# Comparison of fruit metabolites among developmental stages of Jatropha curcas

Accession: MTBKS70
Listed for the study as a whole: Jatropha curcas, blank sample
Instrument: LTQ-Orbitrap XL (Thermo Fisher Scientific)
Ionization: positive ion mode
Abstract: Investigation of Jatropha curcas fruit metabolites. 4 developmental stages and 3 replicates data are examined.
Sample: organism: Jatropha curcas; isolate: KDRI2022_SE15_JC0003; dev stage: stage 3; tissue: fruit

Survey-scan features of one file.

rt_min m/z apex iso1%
45.24 1039.673 1.0e5 52
45.24 558.296 5.9e4 25
45.24 534.937 5.6e4 -
45.24 1070.082 3.9e4 72
45.24 1361.263 3.3e4 -
45.24 279.647 3.0e4 -
45.27 235.175 7.1e4 -
45.27 1128.614 6.9e4 62
45.29 520.357 3.4e4 -
45.35 235.185 7.7e4 14
45.47 358.368 1.1e5 22
45.47 235.174 5.0e4 -
45.47 715.527 3.0e4 -
45.50 480.309 3.2e4 -
45.62 556.942 3.0e4 -
45.66 295.227 2.4e5 18
45.66 317.209 4.5e4 17
45.75 378.044 3.9e4 -
45.75 378.046 3.3e4 -
45.75 312.363 3.3e4 25
45.81 235.171 3.1e4 -
45.93 316.285 4.8e4 17
46.06 762.528 4.5e4 52
46.06 1080.553 3.5e4 -
46.12 415.198 5.8e4 -
46.15 235.175 6.9e4 -
46.21 375.251 6.4e4 22
46.24 353.269 1.3e5 26
46.24 235.175 6.1e4 -
46.24 343.266 5.8e4 26
46.24 335.258 4.0e4 21
46.27 261.170 6.5e4 -
46.36 541.949 4.0e4 -
46.36 507.272 3.4e4 -
46.36 253.086 3.2e4 -
46.36 378.045 3.2e4 -
46.39 235.191 3.3e4 -
46.39 235.170 3.0e4 -
46.43 235.175 9.8e4 -
46.49 235.188 4.5e4 -
46.52 437.266 3.6e5 -
46.58 419.256 8.2e4 -
46.58 454.293 6.8e4 -
46.58 459.248 4.8e4 -
46.64 438.270 8.6e4 -
46.64 428.277 6.7e4 -
46.64 339.289 4.7e4 20
46.67 1080.887 4.2e4 -
46.89 171.149 1.5e5 -
46.89 411.251 1.5e5 -
46.89 1015.538 4.3e4 97
46.89 235.192 4.1e4 -
46.89 328.275 3.3e4 -
46.92 485.287 6.8e4 23
46.92 535.271 5.4e4 49
46.92 116.143 3.0e4 -
46.98 467.277 3.0e4 33
47.08 279.159 1.6e5 16
47.08 205.086 4.1e4 -
47.26 384.347 4.6e4 33
47.29 843.479 4.1e4 -
47.29 1028.034 3.0e4 -
47.32 416.228 5.8e4 -
47.35 471.191 5.3e4 -
47.38 455.217 1.7e5 27
47.38 261.221 6.4e4 -
47.38 887.445 5.6e4 43
47.41 450.262 3.2e5 22
47.41 415.225 2.5e5 -
47.41 865.463 2.4e5 41
47.41 1026.530 9.8e4 116
47.41 1041.509 6.3e4 58
47.41 236.165 5.0e4 -
47.50 520.340 2.0e5 33
47.50 535.271 4.7e4 -
47.53 235.175 7.3e4 -
47.65 349.274 2.8e5 22
47.69 196.112 5.3e4 22
47.72 647.543 6.3e4 37
47.72 204.098 3.7e4 -
47.75 959.829 4.9e4 56
47.81 729.507 4.0e4 -
47.84 235.184 1.2e5 12
47.84 235.175 1.0e5 -
47.84 378.043 4.5e4 14
47.84 378.044 4.3e4 15
47.84 376.029 3.0e4 -
47.87 383.279 3.3e4 22
47.90 541.949 4.0e4 -
47.94 235.191 3.1e4 -
48.06 235.192 3.9e4 -
48.06 235.169 3.4e4 -
48.12 226.159 1.1e5 18
48.12 706.539 3.9e4 -
48.15 235.176 8.7e4 -
48.28 235.185 9.6e4 13
48.28 378.046 3.7e4 -
48.37 353.269 3.8e4 -
48.71 391.285 3.0e5 26
48.93 680.523 5.2e4 -
48.93 711.496 4.2e4 -
48.99 235.174 5.4e4 -
49.02 327.271 1.4e5 -
49.02 378.042 4.6e4 -
49.08 235.169 3.3e4 -
49.36 534.937 4.8e4 -
49.39 171.149 1.4e5 -
49.45 415.225 3.8e4 -
49.67 324.290 4.2e4 21
49.80 235.175 8.6e4 -
49.95 235.176 1.3e5 -
49.95 378.027 3.9e4 -
49.95 732.555 3.4e4 58
50.01 415.449 4.8e4 -
50.04 228.233 8.7e4 16
50.04 728.523 5.2e4 -
50.07 378.043 6.0e4 -
50.10 1080.554 3.3e4 -
50.23 337.274 1.8e5 26
50.23 355.285 1.7e5 20
50.23 961.845 1.6e5 59
50.23 649.559 1.1e5 38
50.26 235.176 1.1e5 -
50.26 104.107 1.0e5 -
50.26 197.120 4.1e4 -
50.39 535.272 4.2e4 -
50.41 391.252 3.8e4 24
50.47 1098.888 5.9e4 80
50.47 885.792 4.9e4 49
50.47 882.672 3.9e4 57
50.47 667.608 3.0e4 -
50.50 937.863 6.0e4 73
50.50 650.627 3.9e4 33
50.50 808.653 3.6e4 57
50.50 625.577 3.3e4 43
50.56 468.390 3.9e4 -
50.61 235.175 7.8e4 -
50.61 432.238 5.5e4 -
50.61 1081.612 4.4e4 -
50.61 235.191 4.0e4 -
50.61 235.169 3.1e4 -
50.61 1121.644 3.1e4 76
50.70 424.364 4.6e4 18
50.76 235.193 3.7e4 -
50.79 834.541 3.6e4 49
50.84 363.311 4.0e4 -
50.87 380.337 3.5e4 22
50.93 235.175 8.8e4 -
50.96 235.185 1.3e5 21
50.96 378.043 5.7e4 -
50.96 336.311 3.6e4 29
50.99 376.046 3.8e4 -
50.99 319.285 3.5e4 25
51.25 693.379 6.2e4 49
51.25 338.330 5.1e4 -
51.28 102.092 3.4e5 -
51.28 311.314 8.4e4 10
51.28 338.352 7.8e4 22
51.30 235.175 8.2e4 -
51.30 376.029 3.3e4 -
51.33 338.349 7.7e4 22
51.33 650.627 7.6e4 -
51.33 338.333 7.1e4 -
51.39 675.677 6.4e4 51
51.39 378.042 5.7e4 -
51.42 235.169 3.4e4 -
51.44 338.333 5.5e4 24
51.44 651.631 3.3e4 -
51.47 102.092 3.4e5 -
51.50 235.177 1.0e5 -
51.50 962.913 5.3e4 67
51.50 376.047 3.4e4 -
51.50 378.027 3.3e4 -
51.53 235.185 1.2e5 -
51.53 378.044 4.7e4 -
51.58 171.149 1.7e5 -
51.61 438.379 4.0e4 -
51.64 344.316 5.4e4 26
51.64 336.327 4.0e4 -
51.66 102.092 3.3e5 -
51.66 235.192 4.3e4 -
51.66 658.511 4.0e4 32
51.72 1287.173 7.8e4 -
51.72 184.112 3.7e4 -
51.75 614.484 3.5e4 35
51.87 1288.175 3.9e4 -
51.90 235.172 3.5e4 -
51.92 280.264 1.2e5 20
51.96 570.458 4.1e4 -
52.04 461.330 3.3e4 -
52.13 526.432 3.9e4 -
52.13 482.406 3.6e4 27
52.16 644.592 3.9e4 -
52.34 378.043 6.4e4 -
52.34 235.169 3.3e4 -
52.34 352.321 3.1e4 -
52.37 336.326 1.2e5 22
52.37 643.588 1.0e5 -
52.37 1286.170 8.3e4 -
52.37 666.604 6.2e4 -
52.43 380.042 4.3e4 -
52.58 1125.686 2.5e5 -
52.58 1325.171 3.8e4 -
52.58 228.233 3.1e4 -
52.70 235.192 3.8e4 -
52.73 376.028 3.4e4 -
52.76 235.188 5.6e4 -
52.76 686.639 5.1e4 27
52.79 699.597 2.9e5 42
52.79 773.616 5.1e4 53
52.79 1324.168 3.6e4 -
52.92 235.170 4.2e4 -
52.92 439.306 3.4e4 -
52.95 378.024 3.4e4 -
53.14 235.176 1.0e5 -
53.23 235.189 4.4e4 -
53.26 282.222 6.0e4 18
53.36 235.175 9.9e4 -
53.36 378.043 7.5e4 -
53.39 235.169 3.8e4 19
53.42 685.635 1.3e5 -
53.42 378.046 4.9e4 -
53.45 352.321 7.4e4 20
53.48 235.194 3.5e4 -
53.48 376.029 3.3e4 -
53.77 102.128 1.7e5 -
53.77 427.379 4.0e4 -
53.83 653.573 4.0e4 -
53.93 235.188 7.2e4 -
53.99 235.170 4.0e4 -
54.03 235.186 1.2e5 14
54.03 376.030 3.2e4 -
54.12 381.036 2.0e5 -
54.18 236.178 8.3e4 -
54.18 415.449 4.2e4 27
54.21 102.091 2.5e5 -
54.21 830.711 8.2e4 35
54.28 267.269 4.0e4 26
54.36 376.029 3.3e4 -
54.63 235.170 3.9e4 14
54.63 376.026 3.2e4 -
54.81 382.030 1.4e5 -
54.81 1080.554 3.4e4 -
54.81 235.170 3.2e4 -
54.87 376.027 3.1e4 -
54.99 235.191 3.9e4 -
55.10 365.269 8.1e4 22
55.49 235.176 9.1e4 -
55.61 684.204 7.8e4 46
55.61 376.027 3.5e4 -
55.70 235.175 1.0e5 -
55.90 102.092 2.1e5 -
55.93 308.001 2.1e5 -
55.93 102.128 1.7e5 -
56.11 171.149 1.4e5 -
56.11 235.188 6.8e4 11
56.11 378.026 3.3e4 -
56.14 378.046 4.9e4 -
56.17 534.937 3.1e4 -
56.23 102.092 2.2e5 -
56.23 829.708 1.3e5 -
56.23 237.187 1.1e5 -
56.23 311.995 6.0e4 -
56.23 1126.689 5.3e4 -
56.27 104.107 7.2e4 -
56.30 309.998 2.0e5 -
56.33 235.192 4.4e4 -
56.33 235.169 3.6e4 18
56.45 235.177 1.9e5 -
56.45 235.186 1.2e5 16
56.45 376.046 4.6e4 17
56.48 378.024 3.7e4 -
56.53 663.454 1.5e5 42
56.53 897.628 4.9e4 70
56.57 680.481 3.4e4 -
56.63 378.042 7.7e4 -
56.66 708.512 4.1e4 -
56.78 235.172 3.8e4 14
56.87 235.188 8.4e4 -
